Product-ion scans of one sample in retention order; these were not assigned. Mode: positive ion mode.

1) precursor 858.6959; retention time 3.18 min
{"mz_array": [121.030, 126.056, 138.055, 144.066, 151.039, 166.050, 167.034, 168.068, 179.036, 186.078, 197.046, 204.087, 205.091, 214.073, 215.056, 256.085, 274.095, 275.097, 292.106, 366.141, 367.148, 495.184, 530.290, 630.281, 657.237, 695.305, 731.333, 732.321],
 "intensity_array": [9, 25, 24, 12, 7, 6, 18, 10, 11, 42, 26, 71, 7, 5, 5, 7, 100, 17, 30, 16, 8, 9, 10, 8, 6, 5, 5, 6]}

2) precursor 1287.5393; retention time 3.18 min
{"mz_array": [126.056, 138.057, 144.066, 167.035, 168.067, 186.076, 197.046, 204.089, 205.090, 256.085, 274.095, 275.099, 292.106, 293.107, 316.106, 366.143, 367.147, 495.185, 496.185, 530.289, 657.242, 658.242, 731.330, 1042.511, 1043.518, 1260.609, 1261.610, 1262.618],
 "intensity_array": [28, 10, 9, 7, 4, 53, 6, 93, 8, 5, 100, 9, 54, 7, 4, 63, 12, 45, 8, 5, 32, 8, 9, 5, 5, 29, 16, 5]}

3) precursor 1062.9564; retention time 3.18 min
{"mz_array": [126.056, 127.064, 138.056, 144.066, 150.058, 167.035, 168.068, 186.078, 187.078, 188.081, 197.045, 204.089, 205.093, 256.086, 274.096, 275.095, 292.110, 316.108, 366.142, 367.149, 495.181, 512.199, 530.284, 531.273, 555.248, 657.236, 884.440, 1013.490],
 "intensity_array": [14, 3, 14, 17, 3, 5, 12, 58, 7, 4, 4, 100, 11, 5, 62, 6, 9, 5, 49, 11, 9, 4, 20, 4, 5, 12, 4, 4]}

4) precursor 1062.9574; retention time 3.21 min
{"mz_array": [126.058, 138.056, 144.065, 167.035, 168.068, 186.078, 197.046, 199.113, 201.089, 204.088, 205.093, 206.095, 214.072, 215.057, 274.095, 275.100, 292.106, 316.104, 366.145, 367.147, 486.224, 495.190, 530.289, 573.254, 657.232, 884.440, 885.444, 916.469],
 "intensity_array": [23, 18, 19, 8, 21, 68, 6, 4, 6, 100, 11, 8, 5, 4, 70, 10, 14, 6, 56, 7, 12, 4, 18, 4, 4, 6, 5, 7]}

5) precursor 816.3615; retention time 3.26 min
{"mz_array": [126.056, 138.055, 144.067, 167.036, 168.070, 186.079, 187.081, 197.046, 204.090, 232.085, 256.083, 274.096, 275.101, 292.107, 310.139, 316.108, 366.145, 419.010, 420.011, 421.007, 423.002, 459.255, 460.259, 480.222, 516.230, 630.283, 631.286, 792.400],
 "intensity_array": [47, 33, 42, 35, 18, 72, 11, 14, 100, 12, 9, 83, 17, 36, 8, 12, 25, 36, 13, 35, 8, 13, 8, 8, 8, 39, 12, 14]}

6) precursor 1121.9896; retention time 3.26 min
{"mz_array": [96.044, 126.056, 138.056, 139.062, 144.067, 167.036, 168.068, 186.078, 187.082, 204.089, 205.092, 247.088, 274.096, 292.106, 293.110, 316.105, 366.144, 367.148, 460.279, 461.291, 486.233, 495.188, 496.187, 512.205, 657.245, 658.245, 659.263, 769.383],
 "intensity_array": [5, 19, 17, 5, 20, 6, 14, 60, 8, 100, 17, 3, 25, 16, 5, 5, 69, 10, 5, 3, 5, 11, 6, 4, 12, 4, 4, 5]}

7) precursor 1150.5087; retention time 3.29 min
{"mz_array": [126.056, 138.056, 144.066, 167.036, 168.068, 186.078, 187.082, 204.090, 205.093, 274.096, 292.112, 316.110, 366.145, 367.152, 391.236, 486.228, 487.225, 488.231, 512.200, 630.281, 689.306, 690.312, 792.399, 793.402, 851.364, 995.493, 996.496, 1020.532],
 "intensity_array": [17, 14, 12, 3, 10, 60, 4, 100, 9, 11, 6, 7, 62, 12, 4, 19, 6, 3, 11, 9, 10, 5, 18, 4, 4, 5, 3, 3]}

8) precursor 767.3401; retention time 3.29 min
{"mz_array": [96.044, 98.062, 126.056, 129.103, 138.056, 141.073, 144.067, 151.043, 167.035, 168.068, 179.037, 186.079, 187.081, 197.046, 204.089, 205.094, 213.127, 314.169, 366.146, 389.178, 391.236, 486.225, 487.227, 499.215, 630.283, 656.904, 689.311, 764.395],
 "intensity_array": [6, 4, 44, 4, 29, 4, 37, 4, 5, 15, 5, 76, 5, 6, 100, 6, 5, 6, 33, 10, 11, 68, 14, 8, 17, 4, 7, 4]}

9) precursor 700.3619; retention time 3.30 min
{"mz_array": [70.066, 86.098, 126.058, 133.061, 138.056, 144.066, 185.167, 186.079, 204.091, 213.090, 230.117, 231.118, 241.086, 259.097, 260.101, 326.176, 329.188, 354.171, 372.181, 373.184, 443.256, 471.253, 472.256, 700.354],
 "intensity_array": [2, 5, 3, 2, 3, 4, 2, 4, 4, 8, 100, 10, 6, 54, 7, 6, 7, 9, 38, 7, 2, 14, 3, 3]}

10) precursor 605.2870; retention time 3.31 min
{"mz_array": [124.078, 125.007, 126.057, 138.093, 139.095, 144.071, 153.040, 156.079, 170.066, 185.095, 188.052, 189.054, 190.066, 200.140, 213.127, 217.121, 228.133, 236.103, 237.109, 277.089, 282.094, 282.165, 283.099, 283.168, 327.153, 359.140, 603.305, 605.278],
 "intensity_array": [16, 13, 17, 87, 13, 13, 12, 38, 9, 12, 100, 14, 22, 9, 26, 10, 8, 22, 34, 8, 42, 9, 10, 12, 29, 14, 12, 8]}

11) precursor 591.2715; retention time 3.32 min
{"mz_array": [86.098, 110.074, 116.071, 124.078, 126.055, 129.104, 131.067, 137.086, 138.060, 138.091, 159.075, 163.036, 168.068, 173.133, 181.103, 186.078, 201.096, 201.126, 204.090, 213.128, 227.139, 275.141, 279.138, 288.139, 407.184, 408.187, 413.237, 589.280],
 "intensity_array": [8, 9, 12, 9, 11, 8, 7, 100, 10, 14, 7, 7, 7, 10, 10, 14, 7, 14, 21, 23, 8, 6, 20, 7, 58, 20, 7, 7]}

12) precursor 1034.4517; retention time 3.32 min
{"mz_array": [96.047, 126.056, 138.057, 144.067, 167.035, 168.068, 179.039, 186.079, 201.090, 204.090, 205.094, 213.125, 230.117, 256.095, 274.096, 275.098, 292.108, 316.108, 332.180, 366.145, 367.151, 486.219, 495.193, 530.283, 578.289, 783.356, 827.420, 956.473],
 "intensity_array": [7, 22, 16, 12, 7, 20, 4, 50, 5, 100, 13, 9, 6, 4, 22, 6, 9, 5, 5, 42, 8, 4, 4, 13, 4, 4, 6, 4]}

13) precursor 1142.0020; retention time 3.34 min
{"mz_array": [126.057, 138.058, 144.068, 167.038, 168.068, 186.080, 187.083, 204.090, 205.094, 206.093, 256.083, 274.098, 275.101, 292.107, 316.107, 366.145, 367.151, 368.146, 486.226, 487.223, 495.192, 496.196, 530.289, 630.288, 657.239, 713.322, 731.333, 1042.521],
 "intensity_array": [18, 8, 18, 3, 10, 51, 5, 100, 8, 3, 3, 34, 5, 15, 5, 53, 6, 3, 8, 2, 11, 2, 8, 3, 7, 3, 6, 3]}

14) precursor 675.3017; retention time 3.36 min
{"mz_array": [121.030, 126.057, 138.058, 144.069, 151.041, 167.038, 171.114, 181.100, 186.079, 196.064, 197.047, 199.111, 204.090, 214.075, 215.059, 217.087, 231.103, 233.169, 235.098, 256.085, 274.097, 275.101, 292.108, 310.146, 328.157, 366.146, 433.199, 434.204],
 "intensity_array": [13, 15, 11, 8, 6, 21, 7, 7, 26, 5, 12, 12, 20, 8, 9, 5, 10, 5, 7, 6, 57, 8, 21, 7, 12, 7, 100, 25]}

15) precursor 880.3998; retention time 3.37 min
{"mz_array": [126.058, 138.057, 144.067, 167.038, 168.069, 179.039, 186.079, 197.046, 201.089, 204.090, 205.098, 213.126, 215.060, 232.085, 256.089, 274.098, 275.102, 292.108, 316.109, 366.146, 486.230, 495.193, 530.290, 531.295, 555.243, 630.284, 657.247, 866.439],
 "intensity_array": [37, 22, 25, 20, 15, 6, 63, 13, 9, 100, 8, 9, 11, 6, 7, 98, 8, 30, 7, 29, 13, 16, 36, 9, 6, 11, 7, 9]}

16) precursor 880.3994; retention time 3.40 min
{"mz_array": [126.057, 138.057, 144.068, 154.054, 167.037, 168.071, 186.079, 187.088, 197.048, 199.112, 201.088, 204.090, 205.100, 214.079, 219.102, 238.076, 274.098, 292.109, 366.149, 367.155, 389.176, 486.228, 487.232, 495.198, 530.296, 555.245, 578.291, 630.286],
 "intensity_array": [38, 28, 24, 7, 11, 19, 64, 9, 10, 12, 8, 100, 13, 9, 9, 7, 83, 31, 22, 9, 7, 40, 8, 10, 20, 8, 7, 12]}

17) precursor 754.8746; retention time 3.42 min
{"mz_array": [116.073, 121.030, 126.058, 138.058, 144.070, 167.037, 168.070, 179.036, 186.079, 196.061, 197.048, 204.090, 205.096, 213.127, 214.076, 215.144, 256.083, 274.098, 275.101, 292.107, 308.199, 366.149, 377.149, 391.249, 409.250, 537.324, 638.362, 639.370],
 "intensity_array": [8, 9, 49, 30, 25, 35, 15, 12, 28, 8, 21, 54, 11, 28, 10, 25, 7, 100, 13, 32, 10, 10, 14, 7, 8, 7, 23, 11]}

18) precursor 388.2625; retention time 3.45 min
{"mz_array": [84.083, 86.100, 87.045, 89.062, 90.066, 110.073, 114.095, 116.074, 120.084, 121.066, 126.093, 129.104, 131.072, 133.088, 134.091, 136.079, 138.094, 143.121, 152.077, 164.038, 177.117, 185.109, 215.146, 221.142, 224.060, 283.179, 327.208, 371.236],
 "intensity_array": [7, 3, 4, 92, 4, 6, 2, 4, 10, 3, 3, 3, 5, 100, 6, 3, 3, 3, 3, 6, 29, 3, 3, 3, 6, 4, 4, 10]}

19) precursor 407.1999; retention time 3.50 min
{"mz_array": [84.084, 86.097, 91.056, 102.055, 103.041, 110.072, 116.072, 125.009, 126.096, 129.105, 130.090, 136.080, 155.124, 156.082, 169.103, 173.135, 190.088, 199.115, 213.095, 223.164, 235.124, 245.154, 323.129, 349.192, 350.188, 361.230, 391.204, 407.199],
 "intensity_array": [2, 2, 2, 2, 2, 4, 3, 2, 4, 4, 3, 4, 4, 2, 2, 2, 2, 2, 2, 2, 2, 2, 2, 34, 3, 3, 2, 100]}

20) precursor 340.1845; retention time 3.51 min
{"mz_array": [84.084, 85.030, 86.099, 105.072, 110.073, 119.052, 120.084, 125.009, 126.094, 127.097, 129.105, 130.089, 133.067, 134.066, 151.035, 154.090, 161.065, 162.094, 166.054, 182.087, 189.106, 192.107, 201.130, 210.081, 210.119, 231.120, 235.101, 255.140],
 "intensity_array": [6, 8, 4, 7, 9, 3, 3, 3, 100, 10, 5, 3, 12, 3, 3, 9, 4, 4, 7, 6, 29, 8, 4, 4, 4, 9, 3, 6]}

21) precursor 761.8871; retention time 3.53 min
{"mz_array": [116.074, 121.033, 126.058, 138.058, 144.069, 167.039, 168.070, 186.081, 197.049, 204.092, 207.071, 211.149, 213.130, 214.078, 215.060, 256.088, 274.099, 275.103, 292.111, 308.206, 366.149, 391.241, 650.403, 733.443, 751.456, 752.460, 753.436, 754.455],
 "intensity_array": [6, 11, 22, 15, 9, 15, 6, 33, 16, 42, 6, 9, 7, 9, 7, 11, 100, 10, 24, 8, 6, 6, 6, 6, 17, 7, 15, 5]}

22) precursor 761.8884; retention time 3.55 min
{"mz_array": [121.030, 126.059, 138.058, 144.071, 167.039, 168.070, 179.038, 183.156, 186.081, 197.050, 204.092, 207.071, 211.150, 213.130, 214.077, 256.090, 274.100, 275.103, 292.112, 308.206, 366.151, 409.257, 638.368, 650.409, 751.457, 752.458, 753.437, 754.442],
 "intensity_array": [12, 36, 20, 19, 25, 16, 14, 9, 31, 26, 61, 14, 13, 18, 10, 10, 100, 17, 27, 10, 12, 9, 10, 13, 24, 12, 16, 14]}

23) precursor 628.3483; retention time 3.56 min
{"mz_array": [116.074, 126.057, 127.090, 155.087, 159.082, 169.100, 186.130, 187.079, 187.113, 197.135, 207.071, 213.130, 214.126, 215.142, 217.125, 243.141, 245.120, 256.138, 261.152, 284.132, 285.133, 302.147, 318.177, 369.226, 397.220, 415.232, 416.233, 417.240],
 "intensity_array": [4, 4, 5, 21, 4, 4, 20, 6, 3, 7, 5, 6, 7, 4, 5, 14, 5, 5, 5, 44, 9, 7, 6, 4, 6, 100, 19, 6]}

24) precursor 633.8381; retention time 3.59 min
{"mz_array": [70.068, 84.084, 86.100, 110.076, 116.072, 126.093, 129.106, 136.081, 155.086, 157.139, 159.081, 171.117, 177.061, 187.079, 187.114, 188.116, 201.130, 211.153, 213.130, 215.146, 229.124, 229.159, 300.167, 315.156, 355.183, 371.202, 408.170, 471.206],
 "intensity_array": [16, 6, 18, 8, 10, 6, 6, 7, 7, 7, 20, 6, 12, 23, 100, 9, 13, 6, 18, 14, 10, 8, 23, 8, 9, 8, 6, 6]}

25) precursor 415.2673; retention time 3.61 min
{"mz_array": [70.068, 84.083, 86.099, 87.046, 89.062, 90.066, 110.073, 116.072, 120.085, 126.095, 131.077, 132.107, 133.090, 134.093, 136.079, 159.097, 173.135, 177.118, 187.149, 202.115, 203.114, 215.146, 216.130, 223.114, 282.106],
 "intensity_array": [3, 3, 3, 6, 100, 3, 3, 3, 4, 16, 2, 2, 74, 6, 3, 2, 7, 17, 3, 8, 2, 9, 3, 2, 3]}

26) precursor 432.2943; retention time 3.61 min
{"mz_array": [70.067, 84.047, 85.030, 86.099, 87.047, 89.062, 90.066, 102.057, 103.041, 116.073, 129.106, 130.088, 131.074, 133.090, 134.092, 136.080, 144.107, 159.096, 173.133, 175.098, 177.118, 178.120, 201.125, 215.146, 221.144, 251.135, 371.240, 415.266],
 "intensity_array": [2, 2, 6, 4, 6, 79, 4, 3, 4, 3, 3, 2, 2, 100, 7, 2, 4, 3, 2, 4, 37, 3, 3, 2, 4, 5, 3, 13]}

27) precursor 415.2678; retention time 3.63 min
{"mz_array": [70.067, 80.054, 84.083, 86.099, 89.063, 110.075, 116.073, 120.085, 125.010, 126.095, 129.106, 133.089, 136.081, 138.098, 159.095, 159.117, 173.134, 177.119, 187.150, 195.117, 201.129, 202.113, 215.148, 229.163, 255.074, 257.196, 313.167, 415.262],
 "intensity_array": [6, 6, 10, 20, 100, 17, 16, 7, 8, 29, 8, 67, 9, 5, 6, 9, 7, 12, 7, 5, 7, 8, 7, 7, 7, 6, 8, 10]}

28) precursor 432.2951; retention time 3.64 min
{"mz_array": [70.067, 84.084, 85.031, 86.099, 89.063, 110.073, 116.074, 120.086, 125.008, 129.104, 130.065, 132.105, 133.089, 134.095, 136.080, 144.107, 155.086, 156.084, 169.103, 175.095, 177.119, 181.057, 187.151, 215.145, 251.136, 255.106, 257.190, 284.136],
 "intensity_array": [15, 33, 28, 36, 96, 22, 15, 32, 15, 20, 19, 17, 100, 16, 22, 15, 21, 18, 19, 14, 32, 20, 32, 18, 22, 48, 16, 28]}

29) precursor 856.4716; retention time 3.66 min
{"mz_array": [155.088, 186.130, 213.166, 214.128, 256.138, 284.135, 285.135, 300.165, 311.184, 360.228, 369.227, 370.229, 397.223, 398.225, 399.236, 468.299, 496.294, 497.254, 497.297, 610.340, 611.344, 625.337, 643.352, 644.356, 645.357, 709.410, 710.419, 856.470],
 "intensity_array": [5, 7, 3, 6, 4, 52, 6, 3, 3, 3, 17, 3, 47, 11, 3, 7, 24, 6, 8, 12, 5, 3, 100, 33, 7, 8, 3, 26]}

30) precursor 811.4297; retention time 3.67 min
{"mz_array": [121.032, 126.059, 138.060, 144.070, 167.040, 168.071, 179.039, 186.083, 196.067, 197.051, 204.094, 205.098, 211.152, 214.079, 215.147, 232.090, 256.091, 274.102, 275.105, 292.114, 308.207, 366.153, 495.198, 638.372, 650.410, 733.445, 751.462, 752.464],
 "intensity_array": [8, 27, 13, 11, 20, 8, 8, 33, 6, 19, 62, 6, 7, 6, 22, 5, 10, 100, 16, 27, 7, 7, 8, 9, 8, 6, 29, 13]}

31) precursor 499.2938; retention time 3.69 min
{"mz_array": [83.051, 87.048, 89.063, 99.047, 110.075, 111.048, 113.063, 116.076, 120.086, 125.065, 129.059, 133.091, 136.082, 137.066, 155.076, 156.082, 173.088, 175.102, 177.119, 213.130, 215.147, 434.283, 452.292, 453.289, 454.304, 479.263, 480.289, 497.255],
 "intensity_array": [4, 11, 21, 9, 8, 11, 3, 4, 3, 3, 4, 19, 3, 4, 12, 11, 3, 4, 5, 5, 3, 5, 14, 3, 3, 3, 7, 100]}

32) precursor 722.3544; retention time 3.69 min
{"mz_array": [121.033, 126.060, 138.060, 144.071, 167.040, 168.072, 179.041, 181.104, 186.082, 197.052, 199.115, 204.095, 214.080, 215.064, 215.147, 232.091, 256.091, 274.103, 275.105, 292.114, 294.193, 312.204, 423.242, 426.250, 444.262, 536.327, 545.314, 546.318],
 "intensity_array": [8, 20, 10, 10, 23, 7, 7, 12, 22, 18, 15, 29, 11, 8, 7, 9, 12, 100, 11, 19, 13, 9, 8, 11, 7, 10, 75, 23]}

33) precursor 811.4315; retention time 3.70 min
{"mz_array": [121.033, 126.059, 138.059, 144.070, 167.041, 168.071, 179.040, 186.083, 196.068, 197.052, 204.095, 211.152, 215.064, 215.147, 232.091, 256.092, 274.102, 275.106, 292.114, 308.209, 366.154, 409.263, 495.201, 638.377, 650.409, 733.450, 751.461, 752.465],
 "intensity_array": [7, 27, 10, 14, 19, 10, 7, 38, 8, 17, 47, 11, 7, 21, 7, 9, 100, 13, 28, 8, 8, 6, 7, 7, 8, 6, 29, 13]}

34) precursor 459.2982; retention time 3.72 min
{"mz_array": [86.100, 87.048, 89.063, 90.067, 102.058, 116.074, 120.086, 129.106, 131.077, 133.091, 134.093, 136.081, 177.119, 178.124, 201.130, 215.149, 221.146, 229.129, 229.166, 314.196, 342.196, 343.196],
 "intensity_array": [3, 7, 100, 6, 2, 2, 3, 3, 3, 94, 7, 3, 25, 2, 4, 2, 2, 3, 2, 5, 14, 3]}

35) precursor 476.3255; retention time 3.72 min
{"mz_array": [70.068, 86.100, 87.047, 89.063, 90.067, 103.043, 110.075, 120.086, 126.096, 129.106, 131.076, 133.091, 134.095, 143.123, 156.084, 159.100, 169.139, 175.103, 177.119, 178.123, 201.133, 203.126, 221.148, 231.122, 371.242, 415.272, 459.297, 460.299],
 "intensity_array": [2, 3, 6, 84, 4, 9, 8, 3, 5, 2, 3, 100, 9, 5, 3, 2, 3, 2, 36, 4, 3, 5, 6, 5, 2, 2, 13, 3]}

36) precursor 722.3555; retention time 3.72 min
{"mz_array": [121.032, 126.060, 138.059, 144.072, 167.040, 179.042, 181.105, 186.083, 196.068, 197.053, 199.116, 204.095, 214.081, 215.149, 256.093, 274.103, 275.109, 292.116, 294.192, 312.205, 329.201, 366.149, 423.243, 426.251, 528.290, 536.329, 545.316, 546.313],
 "intensity_array": [14, 19, 16, 14, 25, 14, 10, 30, 12, 25, 22, 40, 13, 12, 12, 100, 14, 27, 14, 10, 9, 9, 12, 11, 10, 12, 81, 23]}

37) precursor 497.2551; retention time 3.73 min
{"mz_array": [437.254, 438.256, 452.292, 495.261, 497.258],
 "intensity_array": [21, 4, 3, 100, 16]}

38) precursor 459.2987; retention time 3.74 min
{"mz_array": [70.067, 84.085, 86.099, 89.063, 107.052, 110.075, 116.075, 120.085, 126.097, 129.108, 133.091, 134.096, 136.082, 156.082, 166.091, 177.117, 180.111, 197.137, 201.131, 215.114, 215.148, 229.130, 229.164, 243.145, 245.141, 297.115, 314.198, 342.197],
 "intensity_array": [8, 8, 19, 100, 9, 10, 20, 8, 7, 6, 76, 9, 11, 11, 7, 16, 11, 9, 15, 6, 50, 10, 6, 11, 6, 8, 18, 24]}

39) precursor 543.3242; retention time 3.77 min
{"mz_array": [83.052, 87.048, 89.063, 95.053, 99.048, 111.048, 116.075, 125.065, 129.060, 131.075, 133.091, 134.095, 137.065, 151.101, 155.077, 156.081, 173.089, 175.102, 177.120, 187.152, 195.130, 199.103, 213.132, 239.158, 243.133, 287.160, 305.174, 541.285],
 "intensity_array": [2, 11, 23, 2, 13, 11, 3, 7, 5, 4, 31, 3, 2, 2, 14, 3, 6, 4, 9, 3, 3, 4, 6, 2, 3, 3, 3, 100]}

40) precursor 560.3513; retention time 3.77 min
{"mz_array": [87.048, 89.063, 99.049, 111.048, 116.075, 125.065, 129.060, 131.076, 133.091, 137.066, 155.078, 173.088, 175.104, 176.056, 177.119, 195.131, 199.105, 201.132, 239.160, 243.134, 261.144, 270.101, 287.163, 305.171, 315.162, 543.321, 544.327, 557.247],
 "intensity_array": [25, 63, 20, 21, 7, 13, 9, 9, 100, 8, 38, 12, 10, 23, 34, 12, 12, 11, 10, 14, 7, 8, 8, 11, 21, 43, 16, 7]}

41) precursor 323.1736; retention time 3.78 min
{"mz_array": [120.084, 122.066, 124.081, 136.081, 137.084, 164.077, 165.081, 182.089],
 "intensity_array": [2, 3, 26, 38, 4, 100, 9, 13]}

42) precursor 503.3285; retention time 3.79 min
{"mz_array": [87.047, 89.064, 90.067, 131.075, 133.092, 134.095, 175.103, 177.120, 178.123, 197.137, 215.150, 243.144, 272.171, 423.341, 424.345],
 "intensity_array": [8, 89, 5, 5, 100, 9, 3, 24, 3, 5, 5, 3, 2, 18, 4]}

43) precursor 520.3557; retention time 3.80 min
{"mz_array": [87.048, 89.063, 90.067, 103.043, 131.077, 133.091, 134.095, 175.105, 177.120, 178.122, 221.148, 265.176, 503.329, 504.332],
 "intensity_array": [7, 67, 4, 4, 4, 100, 7, 4, 40, 4, 7, 2, 13, 3]}

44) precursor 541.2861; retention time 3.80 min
{"mz_array": [213.133, 481.285, 482.286, 539.291, 541.287],
 "intensity_array": [6, 13, 3, 100, 31]}

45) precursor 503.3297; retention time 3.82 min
{"mz_array": [70.068, 86.100, 87.047, 89.064, 90.068, 102.060, 110.076, 116.073, 120.086, 126.098, 130.091, 131.076, 132.107, 133.092, 134.096, 156.085, 177.119, 197.138, 198.139, 215.150, 229.160, 243.146, 254.161, 296.272, 378.318, 423.341, 424.346, 500.317],
 "intensity_array": [5, 10, 6, 100, 5, 6, 7, 5, 7, 4, 6, 6, 7, 91, 8, 5, 18, 19, 5, 17, 4, 13, 5, 7, 5, 77, 17, 7]}

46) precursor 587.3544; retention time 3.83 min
{"mz_array": [83.053, 87.048, 89.064, 99.048, 111.049, 125.065, 129.060, 131.076, 133.092, 134.095, 137.066, 151.102, 155.077, 156.081, 173.089, 175.103, 177.120, 195.131, 199.106, 213.132, 217.115, 239.160, 243.134, 261.146, 287.162, 305.173, 585.334, 587.355],
 "intensity_array": [5, 25, 72, 30, 26, 19, 11, 11, 100, 7, 9, 6, 53, 7, 14, 11, 30, 7, 15, 12, 6, 6, 9, 9, 10, 8, 12, 11]}

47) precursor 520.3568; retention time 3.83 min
{"mz_array": [84.084, 86.100, 89.064, 103.045, 110.075, 116.075, 120.086, 130.091, 131.076, 133.091, 136.081, 147.121, 156.084, 157.101, 159.098, 177.120, 184.081, 187.113, 213.134, 215.147, 217.085, 229.133, 277.127, 313.156, 368.261, 369.202, 503.331, 504.333],
 "intensity_array": [12, 14, 77, 11, 10, 11, 25, 9, 8, 100, 18, 8, 11, 7, 11, 33, 7, 8, 10, 9, 7, 9, 8, 7, 8, 7, 12, 7]}

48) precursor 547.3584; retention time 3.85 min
{"mz_array": [87.048, 89.064, 90.068, 131.077, 133.092, 134.096, 175.104, 177.120, 178.124, 221.149],
 "intensity_array": [8, 73, 3, 5, 100, 7, 3, 28, 3, 4]}

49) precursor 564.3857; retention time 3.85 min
{"mz_array": [87.048, 89.064, 90.068, 131.076, 133.092, 134.095, 175.105, 177.121, 178.125, 221.149, 265.177, 309.205, 503.328, 547.358, 548.362, 564.385],
 "intensity_array": [5, 58, 2, 4, 100, 8, 5, 42, 4, 7, 3, 2, 2, 17, 5, 3]}

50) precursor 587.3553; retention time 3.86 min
{"mz_array": [87.048, 89.064, 99.049, 111.048, 125.066, 133.092, 155.078, 177.121, 213.133, 584.324, 585.316],
 "intensity_array": [2, 5, 3, 3, 2, 9, 4, 2, 7, 6, 100]}

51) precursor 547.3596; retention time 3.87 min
{"mz_array": [87.048, 89.064, 90.068, 131.076, 133.092, 134.096, 136.082, 175.105, 177.120, 178.125, 215.149, 221.150],
 "intensity_array": [8, 82, 5, 6, 100, 6, 3, 5, 30, 3, 4, 2]}

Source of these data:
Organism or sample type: Homo sapiens
Mass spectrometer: maXis
Study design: Untargeted LC-MS/MS of human fecal swab extracts to test swab collection and wash extraction for a feeding study. Samples are fecal swabs, run with extraction blanks and standard mixes.
This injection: material: feces (swab extract); method: C18 RP-UHPLC, positive ESI, Bruker maXis Impact HD; extract: 90% ethanol, resuspended in 50% methanol
Dataset: feeding study
